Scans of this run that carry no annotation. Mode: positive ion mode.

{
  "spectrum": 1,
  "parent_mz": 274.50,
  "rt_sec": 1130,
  "mass_to_charge": [57.0706, 95.0847, 121.0312, 133.1002, 149.0246, 150.0283, 151.1122, 161.0983, 163.1532, 201.0475, 203.1064, 205.0867, 219.1787, 221.1174, 235.1730, 241.1927, 249.1941, 251.2002, 256.2998, 270.2861, 270.3191, 271.1920],
  "ab": [3, 3, 3, 5, 100, 16, 3, 3, 2, 3, 3, 10, 3, 3, 3, 2, 3, 3, 11, 5, 4, 3]
}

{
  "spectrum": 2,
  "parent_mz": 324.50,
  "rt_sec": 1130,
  "mass_to_charge": [91.0548, 105.0340, 112.8975, 131.0825, 147.0812, 163.0762, 164.0811, 175.1186, 277.2193, 279.2338, 281.2465, 291.2392, 295.2266, 303.2443, 304.3010, 305.3062, 307.2579, 308.2902, 312.3218, 313.2438, 314.3492, 317.2113],
  "ab": [8, 28, 12, 8, 30, 100, 14, 8, 13, 9, 7, 8, 9, 7, 30, 18, 11, 9, 7, 16, 9, 14]
}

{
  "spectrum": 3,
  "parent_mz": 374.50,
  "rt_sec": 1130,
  "mass_to_charge": [57.0697, 85.0273, 101.0947, 105.0320, 149.0204, 163.0743, 164.0778, 199.0726, 200.0756, 257.0717, 299.1620, 300.1628, 329.2468, 339.2537, 343.1597, 347.2549, 351.1972, 355.2844, 356.2628, 357.2952, 365.1388, 365.2691],
  "ab": [6, 5, 4, 17, 10, 100, 11, 42, 4, 7, 55, 10, 6, 4, 4, 6, 5, 10, 4, 5, 15, 4]
}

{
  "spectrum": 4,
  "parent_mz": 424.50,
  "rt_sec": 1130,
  "mass_to_charge": [85.0284, 199.0729, 241.0695, 297.1342, 299.1612, 300.1640, 399.2494, 400.2554, 400.3416, 401.2546, 401.3409, 402.3440, 403.3195, 405.3094, 408.2850, 409.1828, 409.2858, 410.3059, 411.2498, 419.3162, 421.2294, 422.2288],
  "ab": [18, 32, 29, 22, 31, 26, 65, 54, 100, 29, 64, 17, 19, 16, 21, 16, 27, 16, 40, 21, 90, 18]
}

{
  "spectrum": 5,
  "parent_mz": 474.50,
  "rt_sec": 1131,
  "mass_to_charge": [169.0480, 184.0729, 195.0656, 241.0729, 297.1360, 341.0154, 369.1924, 371.2081, 372.2140, 429.0904, 437.3238, 443.2686, 445.1153, 445.2822, 457.2974, 461.3263, 463.3403, 464.3352, 465.2629, 465.3524, 467.2674, 468.2623],
  "ab": [18, 22, 23, 62, 66, 21, 29, 100, 30, 27, 22, 18, 32, 43, 36, 28, 31, 21, 23, 25, 77, 23]
}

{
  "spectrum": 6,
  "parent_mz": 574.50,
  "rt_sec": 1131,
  "mass_to_charge": [99.0814, 157.1231, 215.1664, 273.2103, 517.3923, 550.3530, 553.3117, 553.4022, 555.3242, 557.3645, 559.3168, 560.3153, 561.3220, 562.3201, 563.3354, 564.3423, 565.3378, 567.3274, 569.3209, 569.4292, 570.3255, 571.3508],
  "ab": [21, 100, 50, 23, 21, 23, 25, 25, 26, 21, 27, 32, 31, 22, 69, 40, 75, 26, 39, 22, 24, 20]
}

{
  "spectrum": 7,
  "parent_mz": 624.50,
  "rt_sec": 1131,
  "mass_to_charge": [341.3049, 355.0712, 356.0678, 357.0701, 600.4585, 602.3977, 603.4042, 604.4026, 605.3471, 607.3558, 610.1797, 611.1820, 612.1760, 613.1793, 613.3318, 614.1867, 616.1714, 617.1732, 619.3807, 620.3863, 621.3819, 622.3856],
  "ab": [5, 11, 6, 3, 12, 4, 16, 4, 4, 4, 19, 17, 10, 4, 4, 4, 19, 11, 100, 47, 21, 8]
}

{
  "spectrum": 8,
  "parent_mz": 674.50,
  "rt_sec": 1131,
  "mass_to_charge": [184.0724, 221.0813, 227.1963, 341.0179, 355.0701, 429.0849, 445.3622, 616.1757, 617.1818, 651.2582, 652.4194, 653.4081, 654.4492, 655.3141, 656.3313, 659.3807, 660.4142, 661.3961, 663.4331, 664.4402, 665.3990, 668.3874],
  "ab": [54, 39, 44, 58, 38, 67, 72, 90, 53, 56, 88, 51, 40, 68, 64, 56, 71, 73, 55, 100, 77, 36]
}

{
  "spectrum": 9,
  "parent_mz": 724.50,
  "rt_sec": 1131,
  "mass_to_charge": [184.0722, 227.2001, 365.1307, 421.2331, 701.1408, 702.4692, 703.3768, 704.4037, 705.3873, 707.3987, 708.4801, 709.4394, 710.4768, 714.4042, 715.3374, 716.3627, 717.3771, 719.3829, 720.3586, 721.1548, 721.4133, 722.4921],
  "ab": [100, 22, 17, 20, 22, 21, 17, 19, 17, 17, 42, 35, 19, 23, 23, 19, 21, 33, 23, 22, 16, 16]
}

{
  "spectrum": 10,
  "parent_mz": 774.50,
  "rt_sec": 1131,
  "mass_to_charge": [184.0742, 185.0797, 437.2129, 737.4534, 752.5188, 755.4795, 756.5601, 757.5635, 758.2097, 758.4118, 758.5721, 759.2247, 759.5775, 760.2294, 760.5854, 761.5824, 762.5954, 763.4261, 764.4297, 768.5732, 769.4698, 770.5095],
  "ab": [49, 5, 3, 5, 3, 3, 7, 6, 3, 3, 100, 3, 50, 4, 30, 14, 4, 10, 4, 4, 3, 5]
}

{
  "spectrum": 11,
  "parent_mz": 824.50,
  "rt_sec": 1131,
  "mass_to_charge": [184.0753, 399.2532, 421.2356, 437.2077, 521.1857, 804.5466, 805.5641, 806.5666, 807.4573, 807.5815, 808.4611, 808.5839, 809.5939, 810.5984, 811.6119, 812.5916, 813.5250, 817.5997, 818.4827, 820.5211, 821.5245, 822.5400],
  "ab": [38, 24, 27, 60, 13, 23, 18, 66, 83, 30, 22, 67, 35, 65, 19, 17, 13, 15, 15, 100, 67, 39]
}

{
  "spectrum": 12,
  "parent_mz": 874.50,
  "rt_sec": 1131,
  "mass_to_charge": [421.2276, 437.2080, 483.2375, 484.2345, 586.5102, 660.4234, 662.4107, 676.4073, 738.4571, 850.5493, 851.4688, 852.4715, 853.4696, 854.5616, 858.5920, 859.5022, 860.5206, 861.4977, 862.6156, 863.6121, 865.5341, 868.5905],
  "ab": [18, 46, 18, 17, 18, 17, 18, 20, 18, 19, 100, 57, 36, 28, 17, 21, 29, 21, 52, 33, 24, 20]
}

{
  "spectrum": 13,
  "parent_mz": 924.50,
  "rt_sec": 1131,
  "mass_to_charge": [467.2646, 676.4091, 692.3693, 694.3815, 748.3599, 816.2677, 826.2750, 900.9247, 901.5175, 902.0567, 904.5366, 905.5292, 908.2641, 910.4427, 911.5638, 915.5667, 918.5555, 918.5927, 919.6061, 920.5696, 922.0297, 922.6223],
  "ab": [41, 57, 46, 37, 34, 37, 73, 35, 55, 39, 61, 68, 79, 61, 35, 48, 33, 100, 62, 49, 64, 82]
}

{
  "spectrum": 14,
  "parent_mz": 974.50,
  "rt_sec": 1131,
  "mass_to_charge": [336.6919, 468.5716, 534.3236, 547.2759, 694.3787, 696.4066, 900.2053, 953.5718, 955.5579, 956.1605, 956.5641, 958.5963, 960.3854, 962.1909, 962.5223, 963.5383, 963.5884, 967.6509, 968.1869, 971.3665, 971.5602, 972.5426],
  "ab": [56, 66, 45, 45, 43, 62, 42, 53, 80, 47, 60, 100, 60, 44, 50, 60, 47, 54, 74, 47, 68, 74]
}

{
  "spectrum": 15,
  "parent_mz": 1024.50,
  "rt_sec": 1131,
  "mass_to_charge": [521.1878, 616.1750, 678.4050, 1001.5301, 1002.9976, 1003.5131, 1006.4796, 1006.6281, 1006.7042, 1009.5618, 1010.7159, 1011.7604, 1014.4651, 1014.8493, 1015.4938, 1016.5082, 1016.5500, 1018.6763, 1020.6328, 1021.6248, 1022.5338, 1022.9537],
  "ab": [30, 49, 34, 100, 35, 32, 36, 29, 47, 53, 53, 53, 51, 36, 48, 39, 47, 30, 36, 27, 54, 48]
}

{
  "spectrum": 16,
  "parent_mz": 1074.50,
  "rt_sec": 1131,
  "mass_to_charge": [112.8941, 904.1896, 941.9232, 944.1653, 1050.6733, 1052.5698, 1052.7847, 1054.9393, 1056.7040, 1059.6875, 1061.5562, 1064.5157, 1065.6630, 1066.1425, 1067.6102, 1069.5529, 1069.7238, 1070.4860, 1070.9712, 1071.5259, 1072.3873, 1072.6498],
  "ab": [26, 26, 54, 34, 43, 43, 35, 36, 28, 28, 65, 22, 100, 29, 50, 75, 29, 43, 29, 29, 43, 47]
}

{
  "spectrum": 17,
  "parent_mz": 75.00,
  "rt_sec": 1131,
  "mass_to_charge": [51.0213, 53.0021, 53.0373, 55.0537, 58.0296, 59.0504, 60.0472, 60.0834, 61.0284, 65.0400, 67.0559, 69.0447, 70.0659, 72.0440, 73.0732],
  "ab": [3, 9, 5, 2, 2, 100, 9, 12, 9, 3, 3, 21, 6, 3, 5]
}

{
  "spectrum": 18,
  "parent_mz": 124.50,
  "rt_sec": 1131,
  "mass_to_charge": [57.0596, 58.0652, 59.0495, 59.0728, 61.0291, 65.0383, 70.0661, 72.0833, 73.0650, 77.0396, 80.0487, 92.0497, 94.0673, 106.0656, 108.0817, 109.0116, 109.0616, 114.0923, 118.0873, 121.0316, 121.0897, 122.0956],
  "ab": [10, 60, 44, 15, 8, 14, 8, 7, 16, 14, 9, 8, 9, 6, 14, 8, 9, 7, 100, 12, 11, 18]
}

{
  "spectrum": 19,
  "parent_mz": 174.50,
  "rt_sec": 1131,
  "mass_to_charge": [57.0675, 77.0390, 105.0317, 105.0659, 107.0827, 117.0614, 130.0668, 133.0636, 135.0422, 135.0911, 144.0757, 149.0212, 158.1009, 158.1522, 160.0695, 161.0955, 162.1094, 163.0370, 163.0779, 163.1186, 170.0924, 171.1464],
  "ab": [14, 25, 26, 21, 14, 19, 18, 25, 39, 20, 17, 66, 15, 100, 13, 15, 23, 13, 13, 14, 29, 13]
}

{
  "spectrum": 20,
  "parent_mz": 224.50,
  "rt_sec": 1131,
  "mass_to_charge": [91.0545, 93.0702, 111.1190, 117.0700, 121.0287, 129.0676, 133.0948, 141.0006, 145.1012, 149.0238, 159.0647, 161.0965, 165.0518, 177.1268, 197.1055, 203.1049, 205.1565, 208.1304, 217.1085, 219.1764, 220.1793, 222.1105],
  "ab": [20, 22, 19, 19, 18, 23, 18, 19, 22, 100, 34, 18, 20, 16, 16, 16, 84, 17, 19, 24, 34, 18]
}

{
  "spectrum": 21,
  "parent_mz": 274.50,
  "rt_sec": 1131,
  "mass_to_charge": [57.0690, 81.0678, 119.0856, 121.0285, 135.1131, 149.0230, 150.0250, 161.0966, 201.0421, 203.1075, 205.0862, 251.1989, 253.2138, 256.2989, 269.2187, 270.2774, 270.3165],
  "ab": [3, 2, 2, 4, 2, 100, 10, 2, 3, 2, 5, 2, 2, 9, 2, 4, 2]
}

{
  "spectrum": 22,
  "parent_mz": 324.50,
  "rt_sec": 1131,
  "mass_to_charge": [91.0532, 105.0319, 112.8937, 131.0820, 133.0966, 147.0795, 163.0747, 164.0774, 227.1528, 240.2652, 277.2149, 291.2505, 303.2333, 304.2974, 305.3032, 309.1757, 309.2423, 313.2335, 314.2404, 314.3416, 317.1139, 317.2062],
  "ab": [9, 21, 10, 8, 9, 22, 100, 16, 7, 7, 7, 9, 6, 27, 7, 6, 6, 11, 6, 7, 10, 18]
}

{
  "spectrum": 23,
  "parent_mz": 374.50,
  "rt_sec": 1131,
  "mass_to_charge": [57.0696, 85.0269, 101.0949, 105.0319, 143.0093, 149.0234, 163.0744, 164.0762, 199.0727, 257.0703, 299.1602, 300.1643, 305.2457, 319.2612, 329.2479, 341.2659, 343.1538, 347.2578, 355.0715, 355.2805, 364.2511, 365.1324],
  "ab": [7, 5, 8, 14, 5, 12, 100, 15, 52, 7, 71, 11, 5, 5, 11, 5, 7, 10, 6, 12, 6, 21]
}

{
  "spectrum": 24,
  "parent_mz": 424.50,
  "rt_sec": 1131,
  "mass_to_charge": [85.0274, 199.0726, 241.0729, 297.1320, 299.1606, 300.1672, 371.2096, 375.2913, 377.3064, 391.2946, 399.2465, 400.2512, 400.3389, 401.2577, 401.3437, 403.2339, 403.3235, 407.2890, 409.2982, 411.2500, 421.2329, 422.2441],
  "ab": [19, 24, 20, 20, 37, 21, 19, 17, 17, 21, 100, 53, 87, 22, 65, 17, 20, 19, 27, 60, 85, 18]
}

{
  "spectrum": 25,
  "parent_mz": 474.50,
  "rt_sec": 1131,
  "mass_to_charge": [147.0657, 151.0750, 169.0489, 184.0721, 195.0642, 197.0795, 223.0599, 241.0717, 249.1871, 297.1337, 341.0189, 371.2090, 429.0927, 437.3277, 445.1260, 445.2845, 455.2279, 461.3290, 462.3120, 465.2604, 467.2673, 468.2643],
  "ab": [21, 21, 26, 36, 50, 22, 44, 100, 24, 92, 46, 89, 25, 22, 31, 57, 23, 28, 30, 38, 89, 35]
}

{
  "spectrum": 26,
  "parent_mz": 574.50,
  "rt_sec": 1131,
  "mass_to_charge": [57.0344, 99.0820, 157.1224, 175.1333, 184.0728, 215.1650, 273.2094, 341.3088, 521.1902, 551.3830, 553.3464, 559.4709, 560.3079, 561.3255, 562.3398, 563.3400, 565.3550, 567.3376, 569.3289, 569.4188, 570.3552, 571.3461],
  "ab": [20, 18, 100, 12, 11, 41, 16, 11, 14, 15, 11, 10, 16, 20, 17, 22, 30, 20, 31, 13, 11, 16]
}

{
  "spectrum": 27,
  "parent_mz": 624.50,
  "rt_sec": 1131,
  "mass_to_charge": [221.0831, 281.0540, 341.3030, 355.0678, 356.0701, 357.0684, 533.3455, 600.4662, 603.4134, 605.3708, 607.3481, 610.1800, 611.1821, 612.1820, 613.1877, 616.1777, 617.1813, 617.4613, 619.3810, 620.3862, 621.3862, 622.3909],
  "ab": [7, 5, 6, 22, 10, 5, 4, 10, 12, 5, 7, 23, 16, 11, 6, 18, 10, 5, 100, 43, 28, 10]
}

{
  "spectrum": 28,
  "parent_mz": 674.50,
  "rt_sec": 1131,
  "mass_to_charge": [341.0205, 355.0702, 429.0902, 430.0912, 445.3678, 616.1775, 617.1818, 651.3945, 652.4276, 653.4353, 654.4454, 655.3245, 657.4023, 658.3730, 659.3847, 661.1858, 661.3896, 663.4222, 664.4589, 665.4108, 670.3051, 671.3042],
  "ab": [42, 44, 76, 49, 60, 77, 52, 62, 88, 58, 62, 54, 60, 54, 58, 60, 80, 84, 100, 54, 49, 47]
}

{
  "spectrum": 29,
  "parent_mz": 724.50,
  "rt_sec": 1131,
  "mass_to_charge": [184.0738, 227.2033, 381.1136, 437.2039, 644.4874, 701.3747, 703.4282, 706.5258, 707.1322, 707.4310, 708.4927, 709.4168, 709.4889, 710.4838, 714.3730, 715.3336, 715.4653, 716.4849, 717.3534, 719.4207, 720.4055, 720.4772],
  "ab": [100, 31, 24, 26, 17, 28, 19, 16, 18, 29, 53, 19, 30, 21, 20, 17, 17, 36, 40, 43, 16, 20]
}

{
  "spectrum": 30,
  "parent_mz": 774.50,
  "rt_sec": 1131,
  "mass_to_charge": [184.0747, 185.0793, 421.2363, 437.2077, 752.5183, 754.5401, 756.5626, 757.5554, 758.2253, 758.5742, 759.2166, 759.5786, 760.2140, 760.5861, 761.5884, 762.5736, 763.4268, 764.4388, 765.4249, 768.5886, 770.5287, 772.5872],
  "ab": [50, 4, 5, 7, 4, 3, 6, 5, 5, 100, 4, 52, 3, 35, 15, 3, 8, 4, 3, 5, 3, 4]
}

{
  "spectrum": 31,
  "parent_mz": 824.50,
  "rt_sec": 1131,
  "mass_to_charge": [184.0712, 227.1987, 399.2484, 421.2310, 437.2068, 438.2180, 804.5557, 805.5329, 806.5666, 807.4451, 807.5579, 808.4611, 808.5809, 809.5759, 810.5864, 811.6118, 816.5027, 817.4839, 818.4693, 820.5272, 821.5312, 822.5310],
  "ab": [50, 14, 22, 35, 80, 14, 26, 24, 62, 69, 36, 29, 88, 38, 54, 31, 12, 12, 14, 100, 76, 49]
}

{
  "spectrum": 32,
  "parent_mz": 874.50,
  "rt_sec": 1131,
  "mass_to_charge": [437.2133, 467.2622, 678.4086, 851.4711, 852.4978, 853.4722, 854.6101, 855.5464, 856.5020, 858.4703, 859.5654, 861.5335, 862.4327, 862.4881, 862.5976, 863.5855, 864.5932, 865.5139, 866.5535, 867.4645, 868.5350, 872.6255],
  "ab": [25, 16, 17, 100, 48, 27, 18, 25, 20, 17, 15, 18, 22, 18, 56, 20, 27, 17, 27, 18, 19, 19]
}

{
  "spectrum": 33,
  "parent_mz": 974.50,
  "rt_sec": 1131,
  "mass_to_charge": [674.4116, 692.3820, 768.2990, 898.2126, 952.0402, 953.5528, 954.0039, 954.4527, 954.5831, 955.4418, 958.1611, 960.1725, 961.5817, 962.6083, 964.0651, 965.5917, 967.7300, 968.5717, 970.5172, 970.9396, 972.1413, 972.5630],
  "ab": [49, 34, 41, 34, 33, 45, 37, 38, 71, 41, 100, 48, 50, 48, 42, 38, 33, 42, 33, 33, 67, 33]
}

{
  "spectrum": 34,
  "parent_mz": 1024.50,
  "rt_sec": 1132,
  "mass_to_charge": [437.2116, 615.2151, 617.1712, 820.5289, 863.3474, 926.1827, 944.2390, 958.1899, 1003.6829, 1006.0457, 1010.5242, 1013.0230, 1014.4288, 1015.0782, 1015.4067, 1015.6182, 1016.2169, 1016.4149, 1016.6203, 1017.5768, 1018.5997, 1019.5104],
  "ab": [42, 50, 44, 42, 39, 34, 34, 42, 49, 71, 64, 50, 100, 50, 43, 36, 57, 39, 46, 39, 28, 28]
}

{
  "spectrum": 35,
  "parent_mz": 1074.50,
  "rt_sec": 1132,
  "mass_to_charge": [623.2592, 821.5360, 942.1897, 994.1037, 1051.7126, 1052.5702, 1056.1506, 1056.6923, 1057.5784, 1058.5900, 1061.5615, 1062.3319, 1064.0592, 1064.6029, 1065.6353, 1066.6820, 1067.5776, 1067.9047, 1070.3929, 1070.5460, 1071.5637, 1072.8114],
  "ab": [38, 38, 57, 48, 54, 43, 43, 100, 39, 57, 39, 43, 50, 64, 43, 100, 54, 36, 43, 43, 50, 36]
}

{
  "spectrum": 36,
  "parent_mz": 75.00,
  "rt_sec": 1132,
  "mass_to_charge": [50.0129, 51.0231, 53.0021, 53.0376, 55.0528, 59.0486, 60.0490, 60.0802, 61.0334, 65.0382, 69.0429, 70.0638, 72.0801],
  "ab": [2, 5, 17, 7, 5, 100, 6, 5, 12, 3, 14, 11, 6]
}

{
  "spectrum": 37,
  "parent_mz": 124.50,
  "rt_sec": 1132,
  "mass_to_charge": [55.0540, 58.0652, 59.0500, 59.0741, 65.0387, 67.0473, 72.0821, 73.0663, 77.0391, 78.0423, 79.0549, 81.0713, 91.0540, 93.0584, 107.0673, 108.0795, 114.0923, 118.0876, 119.0899, 121.0306, 121.0851, 122.0906],
  "ab": [7, 64, 54, 18, 20, 13, 10, 16, 18, 6, 10, 9, 7, 9, 10, 12, 13, 100, 7, 20, 6, 10]
}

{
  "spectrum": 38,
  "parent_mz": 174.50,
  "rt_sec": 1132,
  "mass_to_charge": [65.0367, 77.0376, 89.0571, 91.0534, 93.0703, 102.0905, 105.0323, 105.0701, 107.0471, 107.0834, 112.8925, 115.0551, 128.0649, 133.0650, 135.0441, 135.1049, 149.0228, 158.0952, 158.1528, 163.0378, 163.0742, 170.0972],
  "ab": [12, 26, 12, 16, 14, 11, 24, 12, 14, 11, 15, 14, 12, 13, 26, 20, 50, 22, 100, 11, 17, 14]
}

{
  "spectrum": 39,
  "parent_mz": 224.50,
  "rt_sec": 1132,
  "mass_to_charge": [57.0707, 73.0643, 91.0545, 93.0702, 112.8954, 119.0851, 121.1025, 149.0244, 158.0253, 159.0689, 173.0803, 177.1306, 179.1042, 193.1218, 205.1609, 206.1620, 209.1025, 215.0844, 217.1080, 220.1814, 221.1275, 222.1163],
  "ab": [15, 23, 15, 21, 17, 16, 21, 100, 17, 25, 15, 16, 15, 24, 58, 17, 17, 19, 25, 34, 20, 19]
}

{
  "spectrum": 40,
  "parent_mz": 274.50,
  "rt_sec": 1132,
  "mass_to_charge": [57.0705, 81.0694, 95.0828, 107.0853, 121.0268, 133.0973, 147.1154, 149.0228, 150.0252, 161.0938, 175.1368, 201.0446, 205.0849, 225.1636, 235.2057, 239.1511, 256.2982, 259.2034, 261.1136, 268.1539, 270.2836, 270.3184],
  "ab": [4, 3, 3, 3, 3, 3, 2, 100, 11, 3, 2, 4, 6, 2, 2, 2, 11, 2, 2, 2, 6, 3]
}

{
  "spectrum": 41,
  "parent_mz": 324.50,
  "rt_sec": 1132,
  "mass_to_charge": [105.0323, 112.8956, 119.0859, 133.0975, 147.0803, 151.0984, 163.0733, 164.0766, 212.2356, 240.2667, 279.2303, 295.2182, 297.2390, 301.1395, 304.2995, 305.3007, 307.2473, 309.2333, 313.2327, 314.1593, 317.1130, 317.2167],
  "ab": [22, 20, 10, 11, 37, 13, 100, 13, 11, 15, 11, 10, 12, 15, 35, 13, 11, 15, 13, 10, 12, 14]
}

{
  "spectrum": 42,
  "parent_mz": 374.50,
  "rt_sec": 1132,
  "mass_to_charge": [57.0689, 85.0268, 101.0953, 105.0322, 143.0083, 149.0219, 163.0739, 164.0784, 199.0719, 257.0670, 299.1614, 300.1618, 301.2498, 305.2451, 329.2451, 335.2683, 343.1538, 347.2570, 355.2852, 365.1366, 366.1447, 371.2259],
  "ab": [5, 5, 7, 15, 4, 12, 100, 11, 46, 5, 67, 13, 4, 4, 8, 4, 10, 9, 14, 18, 5, 4]
}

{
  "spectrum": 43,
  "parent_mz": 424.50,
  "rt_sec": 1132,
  "mass_to_charge": [85.0290, 185.1199, 199.0734, 241.0728, 297.1321, 299.1669, 377.3090, 393.3025, 399.2485, 400.2614, 400.3439, 401.2576, 401.3441, 403.2248, 403.3289, 407.3057, 409.3051, 410.3080, 411.2530, 419.3230, 421.2276, 422.2340],
  "ab": [21, 15, 24, 19, 16, 30, 20, 15, 90, 42, 100, 18, 49, 20, 15, 23, 19, 21, 42, 21, 73, 14]
}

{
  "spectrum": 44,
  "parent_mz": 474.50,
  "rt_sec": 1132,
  "mass_to_charge": [169.0484, 184.0731, 195.0658, 197.0816, 223.0593, 241.0709, 297.1354, 341.0166, 369.1919, 371.2097, 443.2845, 445.1217, 445.2840, 445.3304, 447.3400, 457.2919, 459.3052, 461.3205, 463.3400, 465.2520, 467.2636, 468.2659],
  "ab": [22, 37, 42, 21, 39, 100, 83, 34, 27, 98, 27, 37, 48, 24, 26, 35, 24, 31, 34, 24, 100, 32]
}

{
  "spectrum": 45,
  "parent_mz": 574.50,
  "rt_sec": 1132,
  "mass_to_charge": [57.0327, 99.0798, 157.1208, 215.1631, 273.2039, 341.3010, 550.6345, 551.3510, 553.3410, 553.4161, 557.3578, 559.3112, 560.3345, 561.3123, 562.3294, 563.2057, 563.3334, 565.3442, 569.3211, 569.4256, 571.3384, 572.3571],
  "ab": [18, 26, 100, 42, 17, 17, 12, 16, 12, 13, 17, 15, 20, 27, 12, 13, 24, 21, 31, 12, 16, 18]
}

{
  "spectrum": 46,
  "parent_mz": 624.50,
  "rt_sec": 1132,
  "mass_to_charge": [341.3051, 355.0687, 356.0684, 600.4553, 603.4056, 604.4072, 605.3423, 607.3348, 610.1871, 611.1837, 612.1815, 613.1840, 613.3574, 614.1874, 615.4407, 616.1782, 617.1781, 618.4020, 619.3821, 620.3868, 621.3819, 622.3855],
  "ab": [5, 14, 4, 11, 11, 4, 4, 4, 18, 11, 8, 4, 4, 4, 4, 13, 7, 4, 100, 41, 23, 9]
}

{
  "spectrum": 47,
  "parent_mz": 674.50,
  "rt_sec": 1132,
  "mass_to_charge": [184.0745, 227.2021, 341.0182, 355.0695, 429.0922, 445.3705, 616.1769, 617.1763, 618.1716, 652.4273, 654.4305, 655.3433, 656.3502, 659.3601, 660.4099, 661.3735, 662.4205, 665.4130, 667.3768, 668.3992, 669.3423, 671.3757],
  "ab": [61, 67, 59, 41, 52, 61, 100, 67, 45, 61, 70, 60, 49, 43, 42, 85, 57, 79, 56, 52, 42, 59]
}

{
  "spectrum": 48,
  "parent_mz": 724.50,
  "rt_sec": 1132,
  "mass_to_charge": [184.0739, 227.2023, 381.1138, 702.3859, 703.5670, 704.3733, 705.3104, 708.4857, 709.4037, 711.3542, 712.4067, 713.4234, 715.3781, 716.3708, 716.4615, 716.5403, 719.4058, 720.4093, 720.5262, 721.3937, 721.6027, 722.5514],
  "ab": [100, 30, 18, 16, 18, 16, 15, 38, 33, 18, 16, 17, 22, 14, 14, 21, 59, 46, 14, 18, 15, 15]
}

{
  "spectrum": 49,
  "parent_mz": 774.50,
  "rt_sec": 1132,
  "mass_to_charge": [184.0737, 185.0761, 227.2022, 437.2107, 737.4501, 752.5161, 755.5189, 756.5515, 757.5406, 758.2365, 758.5701, 759.2092, 759.5771, 760.5809, 761.5851, 762.5978, 763.4271, 764.4257, 765.4346, 768.5994, 769.5116, 770.4979],
  "ab": [52, 4, 3, 3, 4, 3, 3, 11, 4, 5, 100, 2, 51, 32, 16, 4, 11, 4, 3, 3, 2, 5]
}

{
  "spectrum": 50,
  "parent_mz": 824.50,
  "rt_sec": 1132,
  "mass_to_charge": [184.0719, 399.2512, 421.2224, 437.2034, 761.4546, 800.5512, 804.5316, 806.5709, 807.4534, 807.5573, 808.4567, 808.5807, 809.4604, 809.5791, 810.5990, 811.6085, 812.4520, 813.5115, 819.4819, 820.5216, 821.5217, 822.5334],
  "ab": [47, 15, 19, 42, 18, 17, 28, 88, 48, 38, 21, 69, 15, 45, 73, 31, 21, 20, 16, 100, 53, 34]
}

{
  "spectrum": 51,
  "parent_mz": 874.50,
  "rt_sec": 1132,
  "mass_to_charge": [437.2031, 483.2212, 603.5583, 796.5154, 851.4742, 852.4940, 853.4774, 854.4501, 855.3649, 858.4542, 858.9788, 859.5136, 860.4730, 861.5078, 862.6005, 864.5969, 865.5120, 865.5923, 867.5645, 868.5607, 870.5654, 871.4288],
  "ab": [37, 46, 24, 21, 96, 51, 45, 34, 55, 24, 25, 36, 23, 37, 100, 29, 24, 33, 24, 44, 23, 22]
}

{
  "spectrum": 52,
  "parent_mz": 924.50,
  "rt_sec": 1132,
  "mass_to_charge": [521.1992, 604.4734, 658.4117, 694.3862, 768.3176, 826.2747, 884.2431, 902.5277, 903.4138, 903.5267, 908.6139, 910.5396, 912.5132, 912.5825, 917.3572, 917.5588, 919.6204, 920.5911, 921.5690, 922.0304, 922.4845, 922.6268],
  "ab": [52, 42, 40, 54, 43, 41, 70, 52, 66, 51, 57, 52, 47, 42, 61, 43, 50, 38, 62, 48, 38, 100]
}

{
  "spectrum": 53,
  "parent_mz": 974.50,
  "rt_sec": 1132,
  "mass_to_charge": [676.3992, 692.3591, 951.4465, 951.5767, 952.2008, 953.5563, 956.5129, 958.5300, 959.4922, 959.5884, 960.1661, 962.1449, 962.6081, 963.6085, 964.1683, 964.5771, 965.3118, 965.4984, 965.6931, 966.9914, 968.5881, 972.6351],
  "ab": [46, 47, 42, 100, 52, 45, 45, 48, 48, 83, 80, 52, 97, 62, 48, 42, 42, 42, 55, 42, 55, 69]
}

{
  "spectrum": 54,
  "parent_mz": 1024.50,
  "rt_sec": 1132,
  "mass_to_charge": [584.2982, 616.1783, 796.5116, 960.1960, 997.4944, 1002.3700, 1002.5494, 1003.4420, 1003.6411, 1005.6553, 1006.6624, 1007.6403, 1009.5736, 1010.6191, 1012.0382, 1012.5647, 1013.4224, 1016.6565, 1019.4477, 1019.6402, 1022.5883, 1022.8989],
  "ab": [50, 49, 44, 49, 66, 66, 87, 74, 66, 58, 58, 41, 50, 100, 74, 50, 75, 50, 91, 54, 100, 58]
}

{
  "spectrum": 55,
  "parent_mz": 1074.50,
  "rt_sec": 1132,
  "mass_to_charge": [112.8952, 796.5072, 1045.8580, 1051.7029, 1052.6342, 1054.2828, 1054.6118, 1056.2601, 1056.5492, 1056.9349, 1057.5385, 1059.6887, 1062.7000, 1064.6339, 1065.5839, 1066.6263, 1067.6194, 1069.7230, 1070.6562, 1070.8966, 1071.5991, 1072.6029],
  "ab": [36, 65, 63, 100, 75, 50, 80, 75, 67, 67, 58, 80, 46, 51, 67, 89, 51, 64, 42, 42, 67, 76]
}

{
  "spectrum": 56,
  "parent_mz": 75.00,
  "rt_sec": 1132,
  "mass_to_charge": [51.0210, 53.0008, 53.0387, 55.0539, 57.0667, 59.0486, 60.0504, 60.0805, 61.0285, 68.0423, 69.0431, 70.0641, 72.0447, 72.0836],
  "ab": [3, 14, 3, 3, 4, 100, 7, 5, 10, 2, 18, 4, 3, 4]
}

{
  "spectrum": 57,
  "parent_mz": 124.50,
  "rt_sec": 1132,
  "mass_to_charge": [58.0640, 59.0475, 59.0704, 60.0475, 65.0378, 72.0794, 73.0659, 77.0387, 81.0655, 89.0577, 91.0535, 92.0508, 93.0539, 109.0085, 114.0900, 115.0938, 118.0852, 119.0871, 120.0805, 121.0292, 121.0859, 122.0923],
  "ab": [68, 39, 21, 7, 15, 10, 13, 10, 7, 8, 16, 7, 8, 10, 8, 7, 100, 16, 8, 11, 7, 10]
}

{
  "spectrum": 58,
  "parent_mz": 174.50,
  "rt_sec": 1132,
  "mass_to_charge": [77.0387, 83.0851, 93.0681, 102.0920, 105.0338, 105.0708, 107.0488, 115.0555, 121.0294, 130.0690, 133.0629, 135.0445, 135.1049, 149.0229, 158.0965, 158.1532, 162.1136, 163.0397, 163.0746, 170.0984, 171.1455, 172.0993],
  "ab": [18, 13, 18, 12, 27, 17, 11, 10, 13, 20, 11, 26, 20, 49, 24, 100, 19, 16, 14, 18, 11, 13]
}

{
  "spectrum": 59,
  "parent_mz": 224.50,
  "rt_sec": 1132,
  "mass_to_charge": [69.0693, 121.0274, 129.0686, 131.0791, 133.0984, 140.9990, 145.1004, 149.0224, 155.0755, 159.0637, 161.0937, 173.0888, 177.0540, 193.1229, 205.1564, 206.1600, 214.0908, 217.1078, 218.1516, 219.1747, 220.1788, 222.1134],
  "ab": [19, 20, 32, 19, 18, 22, 36, 100, 19, 32, 21, 22, 25, 30, 94, 22, 24, 43, 19, 27, 34, 23]
}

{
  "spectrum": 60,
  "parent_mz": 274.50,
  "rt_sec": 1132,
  "mass_to_charge": [57.0694, 121.0286, 149.0236, 150.0268, 205.0858, 256.3016, 270.2824, 270.3127],
  "ab": [3, 4, 100, 15, 6, 9, 2, 3]
}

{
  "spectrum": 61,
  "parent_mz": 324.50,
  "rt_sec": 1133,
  "mass_to_charge": [91.0539, 105.0326, 112.8954, 113.0589, 114.8919, 119.0848, 147.0791, 163.0753, 164.0785, 240.2693, 241.2696, 279.2330, 281.2211, 303.2386, 304.2997, 305.3008, 307.2422, 310.2457, 313.2365, 314.3365, 317.2076, 321.2411],
  "ab": [24, 21, 12, 9, 9, 9, 27, 100, 10, 15, 8, 11, 8, 11, 30, 8, 8, 7, 12, 7, 10, 9]
}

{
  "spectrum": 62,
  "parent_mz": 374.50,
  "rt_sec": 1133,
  "mass_to_charge": [57.0705, 85.0297, 101.0969, 105.0344, 149.0233, 163.0766, 164.0794, 199.0740, 257.0727, 299.1645, 300.1667, 301.2542, 305.2495, 329.2494, 341.2679, 343.1580, 347.2622, 351.1980, 355.2849, 365.1372, 365.2777, 366.1484],
  "ab": [7, 5, 7, 17, 13, 100, 17, 43, 8, 65, 10, 5, 6, 9, 6, 7, 9, 7, 14, 21, 6, 6]
}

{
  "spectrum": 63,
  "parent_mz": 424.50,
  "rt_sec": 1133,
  "mass_to_charge": [85.0283, 199.0747, 241.0710, 297.1346, 299.1606, 375.2883, 389.2839, 399.2453, 400.2559, 400.3419, 401.2574, 401.3462, 403.2288, 403.3296, 408.2916, 409.3005, 410.3130, 411.2490, 417.2934, 419.3193, 421.2339, 422.2378],
  "ab": [17, 25, 30, 23, 22, 20, 18, 77, 36, 100, 18, 40, 22, 17, 27, 28, 18, 59, 18, 16, 74, 24]
}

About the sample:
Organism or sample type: Homo sapiens
MS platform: TripleTOF 5600+
This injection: material: serum; clinical group: NASH without carcinoma; method: SWATH positive mode
Data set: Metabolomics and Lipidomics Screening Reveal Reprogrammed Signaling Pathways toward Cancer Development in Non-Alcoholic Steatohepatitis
